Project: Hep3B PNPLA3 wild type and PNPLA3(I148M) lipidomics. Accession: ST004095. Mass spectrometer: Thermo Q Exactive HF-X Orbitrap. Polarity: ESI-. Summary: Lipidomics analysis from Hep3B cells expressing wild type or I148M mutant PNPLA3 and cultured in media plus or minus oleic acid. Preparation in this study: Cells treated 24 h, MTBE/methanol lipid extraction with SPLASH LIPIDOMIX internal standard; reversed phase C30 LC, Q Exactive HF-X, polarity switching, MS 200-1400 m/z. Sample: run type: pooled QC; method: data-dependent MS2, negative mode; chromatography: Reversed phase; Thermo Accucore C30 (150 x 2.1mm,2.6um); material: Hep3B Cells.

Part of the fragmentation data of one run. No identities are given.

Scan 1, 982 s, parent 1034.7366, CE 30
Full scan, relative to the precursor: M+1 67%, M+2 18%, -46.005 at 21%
strong (>30%): 302.8350 415.4861 352.8282 293.7455 398.7922 221.0648

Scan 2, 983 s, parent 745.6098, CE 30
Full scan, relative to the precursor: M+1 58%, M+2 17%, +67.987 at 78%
strong (>30%): 302.8249 707.9430 302.8452
medium (5-30%): 707.8821 394.1788 571.6390 427.1127 331.8592 247.8131 138.9112

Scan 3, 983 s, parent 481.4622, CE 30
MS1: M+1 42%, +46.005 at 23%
strong (>30%): 211.0735 64.0874 472.4333 302.8257 139.0397 66.0707 69.0040 137.0778 256.9961 163.9147

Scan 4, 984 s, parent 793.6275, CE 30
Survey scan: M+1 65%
strong (>30%): 210.9928 210.9810 302.8221
medium (5-30%): 302.8392 112.9843 695.4517 425.0660 471.9388 630.0730 164.8094

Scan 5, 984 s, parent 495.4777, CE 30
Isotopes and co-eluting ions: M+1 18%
strong (>30%): 210.9859 495.4763 446.0092 266.0133 82.0620 356.9197 90.9184 91.0567 141.0394 126.0231

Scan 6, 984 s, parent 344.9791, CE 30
strong (>30%): 280.9831 302.8352 99.0369 315.1847 62.0171 212.9326 241.2045 85.9408 57.0301 107.9895

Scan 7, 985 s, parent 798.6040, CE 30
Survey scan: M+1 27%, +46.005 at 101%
strong (>30%): 302.8281 168.0424 279.2329 112.9845 78.9578 703.0524
medium (5-30%): 339.3251 284.1483 449.0862 299.9643

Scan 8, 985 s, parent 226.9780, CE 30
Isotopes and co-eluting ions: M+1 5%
strong (>30%): 112.9845
medium (5-30%): 68.9946
weak (<5%): 158.9773 169.8131 142.9920 88.9732 141.1382 86.8963

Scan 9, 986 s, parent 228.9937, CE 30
strong (>30%): 112.9845 182.9881
medium (5-30%): 68.9946 132.9915
weak (<5%): 218.9012 56.9948 108.9209 226.0596 167.8352

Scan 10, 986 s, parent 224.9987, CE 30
strong (>30%): 111.0050 164.8947 224.9986 181.0078 163.8870
medium (5-30%): 192.8904 62.0557 61.9071 109.9587 123.8660

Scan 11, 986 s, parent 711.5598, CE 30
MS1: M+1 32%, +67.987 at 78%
strong (>30%): 302.8370 62.0696 702.0580 422.4242
medium (5-30%): 269.9468 314.0868 166.0650 643.6354 134.9022 221.0481

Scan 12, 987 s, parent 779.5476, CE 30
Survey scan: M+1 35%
strong (>30%): 112.9843 302.8374 86.0077 85.9594 62.0570 129.0978

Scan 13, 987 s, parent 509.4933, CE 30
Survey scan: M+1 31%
strong (>30%): 509.4942 210.8893 210.9164 302.8341 319.0716 342.8348 136.1552 304.3221 154.0186 129.9565

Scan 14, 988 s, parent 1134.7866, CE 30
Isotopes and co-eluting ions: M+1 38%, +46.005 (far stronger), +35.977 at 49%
strong (>30%): 302.8359 101.0232 89.0233 179.0552 161.0447 221.0666 143.0339 709.5262
medium (5-30%): 113.0234 648.6307

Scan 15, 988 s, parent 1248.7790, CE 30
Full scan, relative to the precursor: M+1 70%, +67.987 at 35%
strong (>30%): 112.9846 302.8264 99.9658 893.3647 724.3098 505.9574 771.5080 460.3145 548.8348 244.2365

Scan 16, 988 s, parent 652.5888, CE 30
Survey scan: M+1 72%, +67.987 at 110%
strong (>30%): 302.8327 361.8403 351.7523 139.0428 280.2538 243.1086 261.3041 172.7931 334.0592 468.8664

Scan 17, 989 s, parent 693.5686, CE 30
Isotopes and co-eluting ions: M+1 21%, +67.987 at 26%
strong (>30%): 302.8308 456.2827 438.0314 463.2315 291.9760 204.2545 618.2276 380.7584 522.3605 217.7911

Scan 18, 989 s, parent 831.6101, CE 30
strong (>30%): 771.6375 168.0423
medium (5-30%): 429.2100 170.0871 309.1438 104.9348 648.5079 331.1768 302.8375 223.0804

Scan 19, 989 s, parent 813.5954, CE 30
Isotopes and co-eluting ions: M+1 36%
strong (>30%): 112.9846 302.8227 62.0748
medium (5-30%): 701.7808 377.7224 442.2240 805.2031 151.8109 476.1441 179.2287

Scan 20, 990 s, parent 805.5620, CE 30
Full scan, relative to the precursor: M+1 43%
strong (>30%): 302.8362 112.9845 302.8153 702.1497 62.0831 372.2663
medium (5-30%): 69.0834 636.0598 188.8438 509.3301

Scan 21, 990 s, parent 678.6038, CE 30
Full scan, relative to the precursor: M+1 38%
strong (>30%): 302.8408 302.8204 62.0519 62.0801 508.0654 501.2296 605.6816 254.8776 114.9205

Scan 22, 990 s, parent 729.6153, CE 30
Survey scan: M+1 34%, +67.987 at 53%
strong (>30%): 302.8372 478.4900 718.8322 447.9396 382.7962 90.9480 326.0099 383.7198 284.0748 207.8864

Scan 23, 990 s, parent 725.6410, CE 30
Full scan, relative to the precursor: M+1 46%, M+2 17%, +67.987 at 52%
strong (>30%): 302.8306 498.9402 539.1338 71.0041 61.9521 69.9758 192.8407 78.0191

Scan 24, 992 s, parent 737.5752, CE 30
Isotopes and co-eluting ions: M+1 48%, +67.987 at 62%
strong (>30%): 435.0109 261.2019 396.2932 138.9849 623.2256 191.0332 393.7321 517.7256 204.9256

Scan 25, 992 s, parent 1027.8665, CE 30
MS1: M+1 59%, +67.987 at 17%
strong (>30%): 302.8317 700.7988 410.0840
medium (5-30%): 859.0956 555.6671 296.9032 417.8548

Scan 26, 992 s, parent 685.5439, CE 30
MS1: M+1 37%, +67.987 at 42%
strong (>30%): 209.8662 194.0290 400.2790 400.2457

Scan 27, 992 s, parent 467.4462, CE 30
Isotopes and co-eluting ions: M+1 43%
strong (>30%): 302.8379 302.8207 447.3745 268.1202 278.7729 211.1456 71.9088 138.8172

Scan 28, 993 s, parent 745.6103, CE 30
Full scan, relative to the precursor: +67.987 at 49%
strong (>30%): 225.1352 193.2062 197.8326 289.9337 628.1342 250.8787 55.0665 103.9521 70.0707

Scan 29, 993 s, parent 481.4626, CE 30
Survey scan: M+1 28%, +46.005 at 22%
strong (>30%): 211.0624 481.4615
medium (5-30%): 211.0462 302.8385 217.0439 283.2420 399.6868 104.8672 116.8606 334.7133

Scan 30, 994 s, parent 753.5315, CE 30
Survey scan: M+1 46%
strong (>30%): 302.8277 112.9844 76.9814 287.2491 494.9766 390.2386 484.0111 147.1641 476.4275 353.3849

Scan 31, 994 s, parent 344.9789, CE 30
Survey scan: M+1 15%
strong (>30%): 280.9831 339.2298 259.1398 302.8388 151.1361

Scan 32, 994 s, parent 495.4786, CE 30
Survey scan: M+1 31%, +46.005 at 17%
strong (>30%): 495.4766 302.8253 149.8856 76.9513 51.0447 242.0387 53.0118 128.8629 353.8988

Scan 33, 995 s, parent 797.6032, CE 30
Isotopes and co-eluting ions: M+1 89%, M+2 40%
strong (>30%): 168.0423 112.9845 302.8374
medium (5-30%): 473.1991 189.8985 723.9044 241.8209 61.9524

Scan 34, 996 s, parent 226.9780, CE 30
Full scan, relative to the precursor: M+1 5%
strong (>30%): 112.9845
medium (5-30%): 68.9946
weak (<5%): 158.9776 139.1125 72.8817 130.9828 142.9916

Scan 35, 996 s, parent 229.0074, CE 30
strong (>30%): 112.9845 182.9877
medium (5-30%): 68.9946 191.2418 207.9216 63.9988 57.0562
weak (<5%): 132.9909

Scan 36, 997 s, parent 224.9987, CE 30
strong (>30%): 164.8948 224.9986 111.0053 181.0078 130.9919 163.8873
medium (5-30%): 62.0604 140.8974 172.7981

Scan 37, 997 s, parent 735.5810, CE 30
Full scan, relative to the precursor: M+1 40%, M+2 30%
strong (>30%): 302.8273 568.5952 282.9659 552.1769 55.9088 149.8607 64.0653 74.9201

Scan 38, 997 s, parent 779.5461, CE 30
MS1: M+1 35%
strong (>30%): 112.9844 302.8347 435.5299 328.8601 303.7871 100.0730 450.2702 178.1012 342.0604 71.0137

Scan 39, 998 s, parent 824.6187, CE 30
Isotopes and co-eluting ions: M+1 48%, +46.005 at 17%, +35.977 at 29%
strong (>30%): 305.2483 302.8383 63.0778 465.1763 104.0655
medium (5-30%): 315.3030 62.0729 91.0073 161.1140 411.8937

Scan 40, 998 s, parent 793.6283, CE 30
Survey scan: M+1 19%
strong (>30%): 737.8389 236.9403 616.0465 103.0170 540.0503 112.9841 699.5874

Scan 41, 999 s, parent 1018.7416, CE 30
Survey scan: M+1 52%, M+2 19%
strong (>30%): 302.8307 428.4077 522.8445 455.2628 95.0348 523.9275 240.7607 78.0765 264.7792

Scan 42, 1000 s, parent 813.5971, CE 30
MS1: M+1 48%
strong (>30%): 112.9845
medium (5-30%): 68.9946 338.2402 349.0636 557.8181 236.9690 290.1048 92.1273

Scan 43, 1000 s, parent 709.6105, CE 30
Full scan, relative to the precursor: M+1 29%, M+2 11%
strong (>30%): 61.9872 302.8250 129.8318
medium (5-30%): 410.1013 254.2921 77.8921 182.1629 89.0389

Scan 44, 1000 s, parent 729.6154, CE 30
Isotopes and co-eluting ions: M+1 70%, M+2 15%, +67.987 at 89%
strong (>30%): 302.8297 62.0425
medium (5-30%): 67.9562 106.8994 475.1398 453.9444 404.1006 333.3262 65.9472 182.8007

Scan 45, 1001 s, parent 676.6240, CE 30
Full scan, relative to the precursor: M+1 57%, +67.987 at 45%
strong (>30%): 302.8278
medium (5-30%): 338.3977 475.7466 517.2458 188.9209 330.3572 97.8976 62.0583 365.6982 170.0247

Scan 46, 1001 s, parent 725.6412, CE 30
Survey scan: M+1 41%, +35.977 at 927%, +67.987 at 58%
strong (>30%): 302.8195 302.8383 662.3497 528.7961 62.0401 228.0300 202.9996 278.2318 594.4703 305.7376

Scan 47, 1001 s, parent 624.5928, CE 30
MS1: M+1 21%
strong (>30%): 302.8328 147.1377 283.1002 178.0025 87.0043 129.0973 112.0698 359.8041

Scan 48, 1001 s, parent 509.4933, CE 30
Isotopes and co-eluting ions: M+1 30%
strong (>30%): 210.9046 210.8864
medium (5-30%): 441.0552 302.8231 109.0209 302.8400 130.0220 85.1172

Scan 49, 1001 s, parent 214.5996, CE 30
strong (>30%): 106.0744 198.8364 77.9461

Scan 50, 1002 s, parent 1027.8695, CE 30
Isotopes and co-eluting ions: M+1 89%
strong (>30%): 213.0234 213.0346 302.8379 743.9316 471.0022
medium (5-30%): 408.0761 866.7675 141.8548

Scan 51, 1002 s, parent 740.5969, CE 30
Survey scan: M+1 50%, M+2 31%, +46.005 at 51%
strong (>30%): 302.8325 92.9738 675.9944 72.9858 418.9333 196.8480

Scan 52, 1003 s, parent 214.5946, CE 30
strong (>30%): 72.9007 173.0313 171.8062 100.1234 86.1159

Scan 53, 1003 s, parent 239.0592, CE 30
strong (>30%): 223.0280 214.1700
medium (5-30%): 195.1384 214.1845 132.9426 137.9686

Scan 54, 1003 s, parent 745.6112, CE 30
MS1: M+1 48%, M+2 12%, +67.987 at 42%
strong (>30%): 302.8380 302.8191 706.9944 701.8497 670.2576 708.3720 326.2257 696.6963 373.7456 150.9228

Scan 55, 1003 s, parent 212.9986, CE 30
strong (>30%): 168.9886
medium (5-30%): 118.9229 112.9845
weak (<5%): 203.0532 87.0728

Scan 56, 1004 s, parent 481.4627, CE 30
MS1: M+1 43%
strong (>30%): 211.0565 302.8293 211.0721
medium (5-30%): 481.4610 211.0423 155.0156 322.8069 51.0143 146.8854 59.9319

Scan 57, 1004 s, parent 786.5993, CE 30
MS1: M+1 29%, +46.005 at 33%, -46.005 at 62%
strong (>30%): 168.0419 214.9397 214.9280 99.1195 267.2318 758.4244 405.9600 520.4302 475.8819 102.1279

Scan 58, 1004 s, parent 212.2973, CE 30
strong (>30%): 168.9886
medium (5-30%): 118.9231 116.8917 129.8372

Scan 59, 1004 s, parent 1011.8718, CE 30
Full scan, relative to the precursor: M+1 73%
strong (>30%): 302.8343 704.7268
medium (5-30%): 486.1708 302.8093 894.6288 424.1388 451.8734 627.9548 825.3683 93.9291

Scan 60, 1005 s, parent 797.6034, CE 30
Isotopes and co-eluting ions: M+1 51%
strong (>30%): 112.9844 302.8209 302.8409 701.8052 729.2748 404.0223 573.0603 461.7713 329.2968 310.0897

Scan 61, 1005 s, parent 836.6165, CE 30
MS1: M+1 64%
strong (>30%): 302.8232 302.8445 353.3428 689.3112 457.2641 172.8338 268.9180 206.0710 166.0693 79.1081

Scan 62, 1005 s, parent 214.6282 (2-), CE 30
strong (>30%): 214.6267 302.8322 160.6117 210.6109 52.7455 63.8780 104.9502 157.3319 421.7466 78.1885

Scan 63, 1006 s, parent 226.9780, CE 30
strong (>30%): 112.9844
medium (5-30%): 68.9946
weak (<5%): 158.9776 162.9976 155.1162 137.8564

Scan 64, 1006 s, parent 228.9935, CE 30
strong (>30%): 112.9844 182.9877
medium (5-30%): 68.9946 196.9150 94.0845 151.9529 57.9921
weak (<5%): 57.0681

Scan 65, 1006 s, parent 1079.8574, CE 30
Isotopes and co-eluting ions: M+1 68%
strong (>30%): 112.9845 302.8095
medium (5-30%): 596.9144 302.8531 1001.3040 264.1078 476.1143 505.1395 80.8777 316.9164

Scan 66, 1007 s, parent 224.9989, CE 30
strong (>30%): 111.0052 164.8946 224.9985 181.0075 163.8871 192.8893
medium (5-30%): 136.0878 148.8996 82.0344 111.0686

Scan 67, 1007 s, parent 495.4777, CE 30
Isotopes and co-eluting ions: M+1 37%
strong (>30%): 353.2140 165.8506 250.2993 141.8259 476.7298 270.9444 54.9522 121.9475 190.1786 62.0397

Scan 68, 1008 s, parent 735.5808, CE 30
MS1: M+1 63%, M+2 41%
strong (>30%): 302.8303 536.5662 190.1120 671.3724 260.7084 635.1386 541.3506
medium (5-30%): 184.0274

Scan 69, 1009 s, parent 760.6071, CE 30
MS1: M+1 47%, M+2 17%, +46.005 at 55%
strong (>30%): 112.9846 302.8303 68.9946
medium (5-30%): 226.2495 741.2239 491.9237 206.1548 55.0636

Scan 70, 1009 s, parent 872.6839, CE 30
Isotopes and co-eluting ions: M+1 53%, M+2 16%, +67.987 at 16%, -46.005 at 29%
strong (>30%): 302.8216 302.8428 62.0903 702.9528 495.2937 388.1561 404.0732 89.8775 228.9106
medium (5-30%): 203.9608

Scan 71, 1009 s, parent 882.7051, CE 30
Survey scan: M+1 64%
strong (>30%): 302.8281 65.9514 305.7390 175.9749 723.8129 223.8515 94.9018 343.6750 91.9495 119.0344

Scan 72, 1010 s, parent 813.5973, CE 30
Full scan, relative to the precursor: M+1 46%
strong (>30%): 112.9845 302.8368
medium (5-30%): 701.6415 68.9947 441.4077 453.3090 332.1512 62.0593 393.2968 252.2626

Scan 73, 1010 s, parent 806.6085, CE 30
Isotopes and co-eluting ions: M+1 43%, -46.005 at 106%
strong (>30%): 302.8308 303.2333 701.7663 701.8459 520.3816 323.9423 353.3578 69.0029 618.4177 376.0761

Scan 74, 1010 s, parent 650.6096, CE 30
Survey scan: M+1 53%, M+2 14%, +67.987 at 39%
strong (>30%): 79.0502 537.2231 608.9117 89.1134 62.0793 433.7507 175.0380 198.1877 105.1243

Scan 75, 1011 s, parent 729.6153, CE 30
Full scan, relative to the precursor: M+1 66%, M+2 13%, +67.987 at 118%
strong (>30%): 302.8319
medium (5-30%): 292.2103 544.0817 217.1446 188.1247 77.9811 312.9278 62.0509

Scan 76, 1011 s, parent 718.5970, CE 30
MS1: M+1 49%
strong (>30%): 302.8408 302.8206 701.2713 112.9845 631.3585 71.9153 308.2749 50.0320 93.1130

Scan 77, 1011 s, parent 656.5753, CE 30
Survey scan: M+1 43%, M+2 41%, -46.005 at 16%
strong (>30%): 302.8244 454.1688 377.8899
medium (5-30%): 163.0275 104.9971

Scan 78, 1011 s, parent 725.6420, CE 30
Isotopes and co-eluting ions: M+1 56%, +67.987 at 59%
strong (>30%): 585.6807 301.6701 68.8927 314.8935 113.9439 116.9026

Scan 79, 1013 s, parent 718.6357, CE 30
strong (>30%): 112.9846 302.8350 68.9945
medium (5-30%): 444.0009 243.8562

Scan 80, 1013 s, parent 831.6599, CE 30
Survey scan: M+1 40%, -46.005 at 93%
strong (>30%): 302.8262
medium (5-30%): 377.6806 431.0133 561.1002 75.0510 79.9328 62.0693 418.3809 295.2511 102.1182

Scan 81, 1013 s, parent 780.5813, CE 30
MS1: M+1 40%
strong (>30%): 302.8328 115.9197
medium (5-30%): 527.8513 367.1583 384.7881 328.0890 597.6661 348.4165 411.9062 224.8004

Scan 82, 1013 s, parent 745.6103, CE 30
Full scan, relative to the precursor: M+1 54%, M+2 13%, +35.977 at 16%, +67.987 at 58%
strong (>30%): 302.8293 687.9013 486.2591 318.7023 128.8295
medium (5-30%): 581.6523

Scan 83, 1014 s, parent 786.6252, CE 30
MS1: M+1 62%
strong (>30%): 112.9845 168.0425 477.2446 302.8364 237.1470 643.7651 601.0046 92.0603 117.0574 177.8130

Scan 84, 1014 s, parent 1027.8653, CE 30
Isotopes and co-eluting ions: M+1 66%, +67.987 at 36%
strong (>30%): 302.8360
medium (5-30%): 383.8784 965.8439 760.7306 632.1084 496.3711 500.0779 123.9461 356.9677 387.4176

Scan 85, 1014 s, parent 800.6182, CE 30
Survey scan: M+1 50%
strong (>30%): 214.8582 255.2328 616.7928 245.8571 347.0045 120.8489 72.0151

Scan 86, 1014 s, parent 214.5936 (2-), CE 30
strong (>30%): 100.2440 294.5327 101.7962 70.5802 150.9567 63.2896 197.6363 73.6370

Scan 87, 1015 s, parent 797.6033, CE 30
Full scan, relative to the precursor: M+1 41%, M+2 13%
strong (>30%): 112.9845 68.9946 302.8343 377.7057 475.2155 714.5696 244.7350 658.1998 374.1272
medium (5-30%): 381.0532

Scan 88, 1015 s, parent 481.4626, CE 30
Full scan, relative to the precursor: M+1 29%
strong (>30%): 481.4617 302.8248 50.0489 416.3586 226.8580 75.0242 211.2540 463.2537 309.7700 366.1940

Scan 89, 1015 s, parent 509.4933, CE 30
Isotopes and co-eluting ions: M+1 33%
strong (>30%): 302.8326 145.0376 210.9097 215.7773 234.7855

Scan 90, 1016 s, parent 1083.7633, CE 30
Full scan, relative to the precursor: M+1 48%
strong (>30%): 281.2484 302.8315
medium (5-30%): 885.3063 491.4467 549.9744 148.9301 142.1184 577.5737 596.5743 465.8553

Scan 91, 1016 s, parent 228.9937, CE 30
strong (>30%): 112.9844
medium (5-30%): 182.9876 68.9947 196.9156 150.9766

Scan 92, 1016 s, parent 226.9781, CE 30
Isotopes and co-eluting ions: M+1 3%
strong (>30%): 112.9844
medium (5-30%): 68.9945 214.1768
weak (<5%): 158.9775 169.9150 103.9311 128.8598

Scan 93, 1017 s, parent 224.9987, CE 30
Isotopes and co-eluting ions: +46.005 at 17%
strong (>30%): 111.0053 224.9990 164.8947 163.8870 148.8997
medium (5-30%): 181.0076 56.0633

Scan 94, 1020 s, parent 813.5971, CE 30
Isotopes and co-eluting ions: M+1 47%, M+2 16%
strong (>30%): 112.9844 302.8223
medium (5-30%): 62.0488 701.3106 68.9947 664.4659 534.7720 277.1590 208.9203 377.8322

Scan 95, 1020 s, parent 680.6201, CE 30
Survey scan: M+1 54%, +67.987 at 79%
strong (>30%): 302.8276 466.0601 69.0167 393.9843 178.1177 101.8505

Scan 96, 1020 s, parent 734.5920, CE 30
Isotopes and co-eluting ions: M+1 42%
strong (>30%): 112.9845
medium (5-30%): 68.9946 302.8268 543.4584 281.1306 219.8623 207.8026 307.1312 371.1907 682.5132

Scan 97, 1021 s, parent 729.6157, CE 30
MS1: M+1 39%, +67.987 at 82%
strong (>30%): 302.8298 454.7282 593.5466 644.4001 239.0043 276.0747 130.8412 302.7918 135.9337 70.9346

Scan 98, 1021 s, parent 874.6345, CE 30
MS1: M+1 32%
strong (>30%): 73.9646 544.8021 93.9836 782.2268

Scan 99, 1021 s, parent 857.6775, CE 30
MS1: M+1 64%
strong (>30%): 797.6543 456.7433 302.8228 580.2464 407.1570 64.9064 602.0552 459.0395 255.8270 599.7318

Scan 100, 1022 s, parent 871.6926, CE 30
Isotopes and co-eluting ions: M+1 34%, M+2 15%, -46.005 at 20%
strong (>30%): 302.8333 62.0583 566.0332
medium (5-30%): 624.8198 406.4226 700.5953 179.8505 653.9937 657.3574 474.6776
